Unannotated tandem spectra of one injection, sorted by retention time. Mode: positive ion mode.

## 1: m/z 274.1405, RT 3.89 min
mz,intensity
248.107,64
244.123,51
234.948,100
222.987,54
219.076,55
214.916,52
198.959,51
182.114,49
157.109,54
152.953,51

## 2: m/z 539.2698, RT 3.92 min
mz,intensity
539.267,100
451.490,41
442.484,38
424.484,28
395.482,51
360.881,28
354.894,37
298.925,33
222.119,32
205.129,30

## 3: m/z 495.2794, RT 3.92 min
mz,intensity
495.279,100
493.266,9
493.229,21
477.825,8
412.982,9
362.051,8
327.903,8
321.169,9
293.226,8
273.012,8

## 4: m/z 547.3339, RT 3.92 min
mz,intensity
471.256,31
360.091,33
338.299,30
301.083,32
195.126,32
193.132,37
156.882,40
133.085,100
131.068,98
119.052,33

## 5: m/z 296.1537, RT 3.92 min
mz,intensity
275.256,80
271.134,75
250.121,75
233.922,69
205.041,71
204.107,100
191.022,68
186.926,85
137.092,66
95.090,72

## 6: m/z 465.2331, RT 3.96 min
mz,intensity
465.231,100
463.212,18
394.724,14
337.240,15
319.242,24
318.215,14
300.155,13
203.054,13
179.099,14
105.072,13

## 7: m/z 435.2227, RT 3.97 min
mz,intensity
435.221,100
378.251,21
378.205,20
339.937,19
334.146,21
253.155,28
249.966,19
162.057,22
132.104,23
131.020,21

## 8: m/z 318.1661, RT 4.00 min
mz,intensity
278.024,22
231.100,26
216.128,25
206.136,25
205.130,100
184.112,24
179.115,22
178.120,26
174.145,22
155.105,22

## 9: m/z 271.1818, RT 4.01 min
mz,intensity
271.180,28
226.160,54
212.134,47
212.095,28
198.128,48
196.112,27
185.119,100
148.067,30
145.106,27
120.977,28

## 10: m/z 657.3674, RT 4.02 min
mz,intensity
657.366,100
648.848,12
615.899,11
588.305,10
551.303,10
454.204,10
345.228,9
268.170,10
228.137,13
215.143,13

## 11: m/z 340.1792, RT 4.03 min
mz,intensity
338.178,100
317.289,87
303.221,75
290.120,80
289.134,85
284.858,80
276.913,82
173.049,87
146.093,74
144.079,84

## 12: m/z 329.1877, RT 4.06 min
mz,intensity
327.251,100
286.089,61
285.073,74
266.165,75
254.258,58
251.135,56
216.907,68
193.080,62
161.131,58
111.120,57

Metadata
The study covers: Acropora, Porites
MS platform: maXis
Run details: material: coral or algae tissue disc; method: maXis qTOF positive mode; transect sample: A; setting: Starbuck island; extract: 70% methanol
Data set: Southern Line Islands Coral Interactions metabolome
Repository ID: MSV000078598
